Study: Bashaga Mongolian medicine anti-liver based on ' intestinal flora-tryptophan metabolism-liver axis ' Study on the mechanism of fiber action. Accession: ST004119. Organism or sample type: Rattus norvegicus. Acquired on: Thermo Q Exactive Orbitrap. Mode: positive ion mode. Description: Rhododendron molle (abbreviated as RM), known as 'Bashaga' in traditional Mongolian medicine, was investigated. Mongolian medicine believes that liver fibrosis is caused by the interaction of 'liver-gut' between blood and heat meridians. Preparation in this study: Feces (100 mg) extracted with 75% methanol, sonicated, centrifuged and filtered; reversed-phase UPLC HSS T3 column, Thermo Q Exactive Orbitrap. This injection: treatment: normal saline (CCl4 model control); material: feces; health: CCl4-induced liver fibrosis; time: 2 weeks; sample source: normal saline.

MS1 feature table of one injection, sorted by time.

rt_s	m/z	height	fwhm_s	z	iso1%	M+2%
211	430.3168	1.0e6	11	-	-	-
211	467.2156	9.7e5	8	-	-	-
211	251.1280	8.0e5	11	-	-	-
211	448.2804	7.4e5	8	-	-	-
211	383.2048	7.1e5	15	-	-	-
211	239.1643	6.3e5	24	-	-	-
211	432.2962	5.6e5	8	-	-	-
211	281.1749	5.4e5	36	-	-	-
211	288.2172	4.9e5	13	-	-	-
211	427.2312	4.8e5	26	-	-	-
211	136.0759	4.5e5	40	-	-	-
211	177.0912	4.4e5	32	-	-	-
211	465.3215	3.9e5	26	-	-	-
211	153.0913	3.2e5	62	-	-	-
211	185.1327	2.3e5	17	-	-	-
211	157.1014	2.3e5	32	-	-	-
213	311.2218	1.8e6	13	-	-	-
213	349.2376	1.8e6	23	1	20	-
213	327.1594	1.6e6	6	-	-	-
213	286.1441	1.4e6	6	-	-	-
213	275.2008	1.3e6	19	-	-	-
213	417.1548	1.3e6	8	-	-	-
213	347.2431	1.1e6	8	-	-	-
213	197.1175	9.4e5	8	-	-	-
213	337.2376	9.3e5	28	-	-	-
213	345.1337	9.2e5	13	-	-	-
213	329.2324	8.2e5	13	-	-	-
213	333.2427	7.5e5	11	-	-	-
213	349.2013	6.9e5	28	-	-	-
213	315.2322	6.9e5	11	-	-	-
213	445.2950	6.7e5	28	-	-	-
213	265.1800	6.7e5	28	-	-	-
213	472.2436	6.7e5	6	-	-	-
213	398.3103	6.3e5	28	-	-	-
213	413.2515	6.3e5	23	-	-	-
213	325.2011	6.2e5	36	-	-	-
213	530.3151	5.8e5	11	-	-	-
213	263.1644	5.6e5	32	-	-	-
213	453.2975	5.6e5	21	-	-	-
213	427.2840	5.5e5	36	-	-	-
213	443.2183	4.7e5	8	-	-	-
213	343.1183	4.6e5	15	-	-	-
213	463.3050	4.5e5	30	-	-	-
213	233.0810	4.4e5	13	-	-	-
213	233.1175	4.3e5	30	-	-	-
213	153.0549	4.3e5	32	-	-	-
213	347.2220	4.2e5	58	-	-	-
213	443.2792	4.1e5	19	-	-	-
213	273.2215	4.1e5	15	-	-	-
213	135.0807	4.1e5	47	-	-	-
213	125.0964	4.0e5	26	-	-	-
213	133.0651	3.8e5	32	-	-	-
213	299.2008	3.8e5	28	-	-	-
213	283.1907	3.7e5	32	-	-	-
213	245.1539	3.5e5	28	-	-	-
213	247.1331	3.4e5	38	-	-	-
213	368.2140	3.2e5	17	-	-	-
213	469.2928	3.1e5	17	-	-	-
213	407.2055	2.9e5	21	-	-	-
213	339.1797	2.9e5	30	-	-	-
213	217.1226	2.7e5	38	-	-	-
213	255.2110	2.5e5	25	-	-	-
213	217.1591	2.3e5	11	-	-	-
213	131.0494	2.2e5	19	-	-	-
215	299.1279	1.9e6	11	-	-	-
215	321.1812	1.8e6	13	-	-	-
215	474.2605	1.4e6	6	-	-	-
215	669.2517	1.4e6	8	-	-	-
215	422.2290	1.4e6	8	-	-	-
215	316.1546	1.4e6	8	-	-	-
215	905.3944	1.4e6	13	1	63	-
215	883.4120	1.1e6	8	-	-	-
215	331.2269	9.1e5	13	-	-	-
215	476.3008	8.6e5	8	-	-	-
215	675.2886	8.5e5	11	-	-	-
215	247.1696	7.1e5	13	-	-	-
215	567.1865	6.9e5	15	-	-	-
215	464.3118	4.3e5	8	-	-	-
215	375.2646	4.0e5	26	-	-	-
215	161.0600	3.8e5	32	-	-	-
215	461.2992	3.7e5	15	-	-	-
215	313.2166	3.3e5	38	-	-	-
215	341.1954	2.5e5	28	-	-	-
217	653.3070	1.5e6	13	-	-	-
217	494.3107	1.2e6	11	-	-	-
217	329.1387	1.1e6	8	-	-	-
217	225.0759	8.5e5	17	-	-	-
217	219.1382	7.5e5	41	-	-	-
217	424.1967	7.3e5	15	-	-	-
217	429.1523	6.2e5	21	-	-	-
217	123.0806	4.5e5	43	-	-	-
219	413.3021	1.6e6	40	-	-	-
219	374.2778	1.3e6	15	-	-	-
219	517.3289	1.1e6	11	-	-	-
219	639.2913	1.1e6	15	-	-	-
219	327.2169	1.1e6	30	-	-	-
219	359.2696	9.2e5	11	-	-	-
219	251.2008	9.2e5	11	-	-	-
219	269.2113	8.7e5	9	-	-	-
219	467.2761	8.3e5	15	-	-	-
219	466.3285	7.7e5	11	-	-	-
219	661.2731	6.1e5	13	-	-	-
219	325.2739	5.6e5	13	-	-	-
219	239.0552	5.2e5	11	-	-	-
219	389.1238	4.0e5	9	-	-	-
219	109.1017	3.2e5	58	-	-	-
221	363.1804	1.2e6	11	-	-	-
221	270.3156	7.0e5	21	-	-	-
221	239.1280	5.6e5	9	-	-	-
224	403.3537	1.5e6	9	-	-	-
224	139.0181	1.4e6	13	-	-	-
224	196.0171	1.4e6	49	-	-	-
224	335.2219	1.4e6	21	-	-	-
224	414.3066	1.2e6	9	-	-	-
224	411.2359	1.2e6	17	-	-	-
224	353.2325	1.2e6	19	-	-	-
224	607.3129	1.0e6	9	-	-	-
224	423.2747	1.0e6	9	-	-	-
224	339.2533	9.9e5	19	-	-	-
224	255.0654	9.7e5	11	-	-	-
224	333.2063	9.6e5	30	-	-	-
224	657.2896	9.5e5	11	-	-	-
224	403.2482	9.2e5	19	1	34	-
224	167.0131	8.9e5	11	-	-	-
224	419.2912	8.8e5	13	1	36	-
224	384.2384	8.6e5	9	-	-	-
224	123.0407	7.6e5	15	-	-	-
224	321.2426	7.5e5	30	-	-	-
224	138.9955	7.5e5	9	-	-	-
224	181.0861	7.4e5	30	-	-	-
224	319.2270	7.4e5	30	-	-	-
224	323.2584	7.0e5	19	-	-	-
224	391.2103	6.7e5	9	-	-	-
224	457.3314	6.5e5	17	-	-	-
224	209.0811	6.3e5	38	-	-	-
224	305.2477	5.6e5	19	-	-	-
224	221.1174	5.2e5	21	-	-	-
224	315.1959	5.2e5	32	-	-	-
224	409.2206	5.1e5	21	-	-	-
224	471.3102	5.1e5	21	-	-	-
224	303.2321	5.0e5	34	-	-	-
224	443.3157	4.8e5	23	-	-	-
224	359.2221	4.7e5	17	-	-	-
224	607.1786	4.6e5	11	-	-	-
224	249.1851	4.6e5	21	-	-	-
224	627.3387	4.4e5	15	-	-	-
224	377.2326	4.4e5	23	-	-	-
224	489.3211	4.3e5	17	-	-	-
224	585.1974	4.3e5	13	-	-	-
224	277.1438	4.2e5	28	-	-	-
224	323.1854	4.2e5	30	-	-	-
224	315.1229	4.2e5	17	-	-	-
224	475.3050	4.1e5	19	-	-	-
224	267.1957	4.1e5	17	-	-	-
224	421.2585	4.1e5	23	-	-	-
224	321.1696	3.9e5	19	-	-	-
224	375.2168	3.8e5	30	-	-	-
224	153.0112	3.8e5	53	-	-	-
224	287.2009	3.7e5	30	-	-	-
224	477.3212	3.7e5	28	-	-	-
224	430.2261	3.7e5	15	-	-	-
224	341.2692	3.6e5	30	-	-	-
224	457.2948	3.6e5	26	-	-	-
224	205.1226	3.5e5	41	-	-	-
224	487.3049	3.5e5	15	-	-	-
224	419.1709	3.4e5	13	-	-	-
224	289.2163	3.4e5	9	-	-	-
224	307.2633	3.3e5	26	-	-	-
224	433.3322	3.3e5	26	-	-	-
224	367.2269	3.1e5	15	-	-	-
224	473.2902	3.0e5	21	-	-	-
224	345.2278	3.0e5	13	-	-	-
224	357.2430	2.9e5	17	-	-	-
224	357.2063	2.9e5	26	-	-	-
224	491.3376	2.9e5	13	-	-	-
224	293.1753	2.8e5	15	-	-	-
224	505.3151	2.6e5	9	-	-	-
224	303.1957	2.5e5	17	-	-	-
226	375.1806	1.8e6	6	-	-	-
226	609.3283	1.6e6	9	1	28	-
226	455.3157	1.3e6	9	-	-	-
226	130.0654	1.2e6	9	-	-	-
226	351.2168	1.0e6	30	-	-	-
226	637.2757	9.1e5	13	-	-	-
226	405.1906	9.0e5	9	-	-	-
226	369.2427	8.7e5	17	-	-	-
226	442.7117	8.5e5	17	-	-	-
226	317.2113	8.3e5	30	-	-	-
226	397.2569	7.9e5	11	-	-	-
226	447.3108	7.5e5	28	-	-	-
226	514.3207	7.5e5	11	-	-	-
226	139.1119	7.0e5	9	-	-	-
226	351.2319	6.8e5	11	-	-	-
226	391.2850	6.7e5	9	-	-	-
226	385.2379	6.7e5	19	-	-	-
226	437.3025	6.3e5	21	-	-	-
226	449.3268	6.1e5	26	-	-	-
226	393.2263	6.0e5	13	-	-	-
226	425.2516	5.7e5	9	-	-	-
226	395.2418	5.6e5	19	-	-	-
